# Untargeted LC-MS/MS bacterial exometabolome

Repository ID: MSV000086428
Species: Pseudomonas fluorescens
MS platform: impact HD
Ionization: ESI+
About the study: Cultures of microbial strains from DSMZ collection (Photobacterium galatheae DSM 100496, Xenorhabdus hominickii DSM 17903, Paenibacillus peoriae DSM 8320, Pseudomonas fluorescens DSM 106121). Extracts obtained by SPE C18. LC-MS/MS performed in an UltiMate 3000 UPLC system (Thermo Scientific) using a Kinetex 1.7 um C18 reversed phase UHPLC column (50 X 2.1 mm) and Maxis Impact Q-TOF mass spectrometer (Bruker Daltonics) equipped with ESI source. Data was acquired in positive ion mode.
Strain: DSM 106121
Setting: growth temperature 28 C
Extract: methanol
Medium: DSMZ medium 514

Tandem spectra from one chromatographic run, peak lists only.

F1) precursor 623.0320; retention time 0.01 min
289.926/5.4;
331.940/8.7;
333.935/3.7;
351.946/6.3;
353.942/4.1;
393.961/15.6;
413.967/9.7;
415.963/11.5;
455.979/14.7;
457.976/4.6;
475.988/20.1;
477.983/34.3;
540.002/89.0;
541.006/8.3;
558.014/32.7;
623.032/100.0

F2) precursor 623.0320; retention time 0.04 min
289.924/4.9;
291.922/3.7;
331.939/6.9;
351.945/6.4;
393.960/17.9;
413.968/12.2;
415.963/11.7;
455.979/13.8;
457.977/5.8;
475.988/21.1;
477.983/32.0;
478.984/4.4;
540.002/85.6;
541.006/10.3;
558.014/31.0;
559.018/3.8;
623.032/100.0

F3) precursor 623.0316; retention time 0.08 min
289.926/4.7;
331.937/8.2;
351.946/7.7;
353.944/4.1;
393.959/16.7;
395.957/4.1;
413.968/10.9;
415.964/13.5;
455.981/14.1;
457.977/5.6;
475.988/19.5;
477.983/32.3;
540.002/84.8;
541.006/9.2;
558.014/31.3;
623.032/100.0

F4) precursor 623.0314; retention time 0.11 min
289.925/5.9;
291.921/4.6;
331.940/7.9;
333.933/3.8;
351.946/7.9;
353.943/4.7;
393.960/16.9;
413.967/12.5;
415.962/11.5;
455.980/16.4;
457.976/5.0;
475.988/18.9;
477.982/32.5;
478.984/4.2;
540.003/82.0;
541.006/10.4;
558.013/31.4;
623.031/100.0

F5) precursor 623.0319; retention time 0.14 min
289.925/5.5;
331.939/9.3;
351.946/7.5;
353.940/5.1;
373.954/4.2;
393.961/18.9;
413.968/12.6;
415.963/11.7;
455.981/16.5;
457.978/5.7;
475.987/20.0;
477.984/35.2;
478.986/4.1;
540.003/90.9;
541.005/7.9;
558.014/30.7;
623.032/100.0

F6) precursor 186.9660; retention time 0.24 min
84.992/3.4;
98.928/3.6;
100.964/9.4;
101.965/22.2;
102.961/37.5;
104.948/100.0;
111.963/4.1;
112.961/7.0;
114.003/4.1;
118.978/26.4;
119.980/77.1;
120.977/59.9;
125.983/5.2;
136.993/35.9;
137.993/37.6;
138.990/57.0;
141.999/3.6;
142.999/5.2;
144.001/3.4;
161.014/3.5;
162.008/3.2;
169.065/5.2

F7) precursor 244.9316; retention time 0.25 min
100.964/55.0;
101.966/12.9;
102.962/6.1;
104.949/21.9;
110.962/6.2;
118.979/100.0;
119.978/14.8;
120.977/16.4;
136.992/80.2;
137.993/16.6;
138.990/19.5;
139.051/4.6;
141.999/8.7;
142.984/12.5;
155.046/8.7;
160.012/10.1;
160.997/18.0;
162.015/7.4;
179.009/25.8;
180.010/6.0;
181.010/6.5;
185.062/11.1

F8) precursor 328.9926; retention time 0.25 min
70.013/11.9;
80.898/6.9;
104.949/100.0;
118.046/17.2;
127.047/15.4;
146.883/8.0;
155.046/19.6;
164.887/14.8;
167.049/6.0;
175.087/9.2;
214.105/21.7;
218.997/7.3;
220.993/6.1;
244.996/6.9;
246.982/14.8;
261.012/7.9;
262.011/18.1;
263.007/24.8;
264.011/12.7;
285.077/19.2;
286.076/6.3;
303.086/12.4

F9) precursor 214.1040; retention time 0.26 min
70.013/2.0;
84.991/24.1;
98.015/37.3;
112.993/7.7;
127.047/52.8;
128.050/3.1;
155.048/100.0;
156.050/4.9;
197.077/2.3;
214.104/7.4

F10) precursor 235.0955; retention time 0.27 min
70.013/3.9;
80.996/3.1;
82.005/9.0;
83.013/3.5;
92.999/4.2;
98.930/9.5;
110.029/100.0;
111.032/3.9;
116.944/6.8;
121.000/3.6;
134.958/2.9;
137.035/2.1;
138.031/3.2;
149.037/2.7;
152.972/2.0;
154.038/8.8;
162.071/12.6;
166.029/4.7;
207.097/5.2;
217.084/8.3;
235.095/46.8

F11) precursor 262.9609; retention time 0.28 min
98.931/32.0;
100.964/52.3;
102.924/6.8;
104.949/16.8;
110.029/11.2;
116.945/16.0;
117.948/6.7;
118.978/100.0;
119.979/16.9;
120.977/10.2;
134.960/12.5;
136.992/73.5;
137.993/12.0;
138.991/8.0;
142.982/11.4;
152.973/8.7;
160.996/33.3;
161.999/7.0;
179.009/31.6;
180.009/7.0;
218.996/9.4;
261.012/20.1

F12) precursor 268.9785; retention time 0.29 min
67.997/2.6;
86.012/3.6;
98.014/5.3;
104.949/51.8;
110.028/7.0;
113.026/2.5;
120.042/4.2;
141.028/19.0;
153.032/4.8;
156.047/2.7;
165.071/18.8;
183.083/23.3;
186.966/2.9;
187.027/3.1;
195.049/3.3;
210.098/7.9;
211.082/100.0;
212.085/8.9;
220.993/3.9;
247.059/2.8;
261.010/2.6;
262.012/5.4

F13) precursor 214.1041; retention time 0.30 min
70.013/3.3;
84.032/2.0;
84.991/21.2;
98.015/33.3;
99.021/2.6;
112.993/9.7;
118.979/2.9;
127.047/47.0;
128.051/3.7;
132.920/2.2;
136.992/3.3;
150.933/3.4;
155.048/100.0;
156.051/6.3;
197.075/2.3;
214.104/9.3

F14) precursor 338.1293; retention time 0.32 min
70.013/57.5;
83.996/25.9;
84.033/57.0;
86.012/63.3;
110.029/63.3;
115.045/18.1;
127.047/26.4;
129.064/100.0;
130.011/26.3;
143.045/31.0;
147.041/50.4;
153.005/19.7;
155.048/37.5;
156.042/22.0;
159.044/26.2;
171.046/22.9;
175.086/21.2;
185.064/36.1;
197.073/25.6;
244.108/73.3;
244.142/19.4;
338.130/24.6

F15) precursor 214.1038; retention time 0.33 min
70.013/10.0;
84.033/3.2;
84.991/20.7;
98.015/34.1;
99.019/2.3;
110.028/2.6;
112.993/8.7;
125.031/22.9;
127.047/53.2;
128.050/3.3;
132.920/7.4;
142.918/2.1;
150.934/11.2;
153.031/2.6;
154.063/2.3;
155.047/100.0;
156.050/7.1;
175.088/5.8;
195.047/2.6;
197.076/3.2;
214.104/7.6

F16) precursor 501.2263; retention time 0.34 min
70.013/21.5;
86.012/15.3;
110.029/42.1;
127.047/100.0;
129.063/27.4;
143.046/17.1;
155.047/80.4;
156.048/11.5;
167.060/10.1;
171.045/32.5;
189.058/22.8;
203.075/14.4;
242.093/16.0;
260.104/14.4;
268.111/12.8;
286.123/12.3;
299.155/10.0;
347.143/22.7;
373.161/12.2;
444.202/15.2;
499.259/11.4;
501.229/32.3

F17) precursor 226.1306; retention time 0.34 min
70.013/13.4;
84.032/12.8;
98.015/8.2;
99.011/2.7;
110.029/2.1;
112.008/6.3;
112.033/4.7;
125.031/100.0;
126.035/5.7;
136.074/4.8;
139.050/2.1;
141.066/10.4;
153.032/7.5;
154.039/57.6;
155.043/4.1;
169.066/9.0;
181.104/16.2;
209.102/87.2;
210.105/7.9;
226.131/7.4

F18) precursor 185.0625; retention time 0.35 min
67.996/10.9;
70.013/31.8;
71.993/6.1;
86.012/53.7;
94.019/10.0;
98.015/7.1;
100.964/39.8;
101.963/8.7;
110.960/11.7;
111.049/6.3;
114.014/15.2;
118.979/100.0;
119.979/17.3;
120.974/16.4;
136.992/87.9;
137.992/19.3;
138.990/9.4;
139.050/12.4;
141.999/7.8;
157.063/6.9;
160.009/7.1;
185.063/30.7

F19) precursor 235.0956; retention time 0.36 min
70.013/5.3;
80.995/3.3;
82.003/8.9;
83.012/6.3;
92.998/5.5;
110.029/100.0;
111.032/4.9;
120.999/4.0;
137.034/2.7;
138.029/2.7;
149.036/2.7;
154.039/5.7;
162.070/13.9;
166.029/4.4;
207.097/6.8;
217.083/7.9;
235.096/48.1

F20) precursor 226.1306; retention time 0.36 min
70.013/14.7;
84.032/13.3;
98.015/5.5;
110.029/2.0;
112.034/6.7;
125.032/100.0;
126.036/5.5;
136.075/4.9;
141.065/2.7;
153.031/9.0;
154.039/63.2;
155.044/4.3;
169.065/2.7;
181.103/20.8;
209.102/98.1;
210.106/9.4;
226.131/6.8

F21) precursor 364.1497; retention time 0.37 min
70.013/24.0;
83.996/13.5;
84.032/3.2;
110.029/59.8;
111.032/3.3;
127.047/2.9;
129.063/8.9;
155.047/6.4;
156.043/100.0;
157.045/6.3;
163.054/3.3;
166.029/3.1;
175.088/3.0;
181.067/86.8;
182.070/8.2;
191.052/10.2;
207.074/3.5;
209.066/22.2;
235.096/8.8;
253.108/8.4;
329.178/4.3;
364.149/38.3

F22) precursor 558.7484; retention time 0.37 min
86.012/20.8;
127.048/9.0;
143.045/17.9;
145.025/8.2;
155.047/15.2;
171.045/32.5;
189.058/10.8;
260.103/6.0;
272.105/7.3;
286.122/13.7;
289.052/8.3;
300.102/23.8;
370.160/6.1;
371.146/8.0;
389.156/12.1;
390.186/5.8;
430.185/13.0;
442.192/5.5;
486.719/100.0;
487.219/49.5;
487.722/13.9;
556.275/6.3

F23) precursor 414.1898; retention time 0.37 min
70.013/34.6;
84.032/12.2;
86.012/23.3;
110.029/16.9;
127.047/100.0;
129.063/36.3;
141.066/12.7;
143.045/29.6;
155.047/79.7;
169.066/15.4;
171.045/50.4;
173.060/11.5;
189.057/10.6;
226.094/10.8;
244.107/36.5;
260.103/20.5;
263.086/18.5;
268.110/8.8;
277.059/29.2;
301.133/12.5;
320.111/11.9;
414.191/15.6

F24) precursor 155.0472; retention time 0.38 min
67.998/1.7;
70.013/45.6;
71.015/2.4;
72.886/1.1;
82.016/37.4;
83.023/3.2;
84.992/11.2;
90.901/1.2;
98.015/4.8;
99.046/8.9;
100.030/1.0;
109.033/1.1;
110.018/2.7;
114.000/1.9;
125.032/1.6;
127.047/31.5;
128.050/2.6;
138.017/2.0;
150.935/1.4;
153.031/3.8;
155.048/100.0

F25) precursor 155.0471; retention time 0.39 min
67.996/1.5;
70.013/56.2;
71.016/1.8;
80.000/3.2;
82.016/40.4;
83.022/4.7;
84.033/1.3;
84.992/14.3;
90.902/2.4;
97.031/2.3;
98.015/7.5;
99.047/9.1;
110.018/4.2;
112.034/1.2;
114.000/2.6;
125.031/1.4;
127.047/36.8;
128.051/3.6;
132.921/1.1;
138.019/2.1;
153.033/3.8;
155.048/100.0

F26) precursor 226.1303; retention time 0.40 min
70.013/14.5;
84.032/20.8;
84.991/4.3;
98.015/4.6;
99.047/5.8;
110.029/5.3;
112.034/9.7;
112.992/4.3;
125.031/100.0;
126.037/6.8;
127.047/9.5;
136.074/4.1;
138.090/6.6;
153.031/8.2;
154.039/58.2;
155.044/4.9;
181.103/18.8;
183.120/6.5;
209.102/92.3;
210.105/8.3;
211.117/8.7;
226.131/8.2

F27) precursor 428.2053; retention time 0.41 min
70.013/20.7;
86.012/20.4;
127.047/41.7;
129.063/16.7;
136.025/14.9;
141.030/6.7;
143.045/18.3;
155.048/48.8;
157.063/23.3;
171.045/34.6;
175.087/7.7;
185.063/20.4;
187.078/100.0;
188.079/12.3;
244.107/34.4;
244.142/6.6;
312.151/7.1;
357.164/34.4;
367.150/8.0;
411.201/7.1;
426.237/6.8;
428.206/15.6

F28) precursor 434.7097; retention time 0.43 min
70.013/52.0;
86.012/24.3;
127.048/15.7;
129.064/14.4;
141.066/24.4;
143.045/20.7;
155.047/27.3;
169.066/30.2;
171.045/45.0;
197.076/53.6;
214.102/45.0;
242.091/23.1;
244.106/82.5;
299.143/14.0;
301.134/15.2;
313.140/29.3;
339.152/14.0;
361.672/24.9;
384.184/15.8;
414.190/37.0;
427.234/100.0;
428.235/23.6

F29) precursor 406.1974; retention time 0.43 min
70.013/50.2;
86.012/44.8;
127.047/25.5;
129.063/31.3;
143.045/16.2;
147.041/10.0;
155.048/37.0;
156.046/11.1;
171.045/39.3;
187.079/100.0;
188.078/16.5;
197.075/43.2;
214.102/28.2;
242.091/15.5;
244.107/30.4;
244.143/10.3;
271.042/18.8;
289.053/31.8;
357.165/15.8;
370.208/25.3;
384.185/15.1;
398.204/32.1

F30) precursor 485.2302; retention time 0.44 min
70.013/17.9;
86.013/13.3;
127.047/28.5;
129.027/7.9;
129.063/41.8;
143.046/16.2;
155.047/49.0;
171.045/38.5;
187.078/100.0;
188.081/10.3;
203.076/9.3;
217.092/11.3;
226.095/9.7;
240.111/11.9;
244.107/44.9;
260.104/11.7;
268.109/8.6;
357.164/54.0;
358.166/12.3;
387.178/8.6;
483.251/6.9;
485.236/12.9
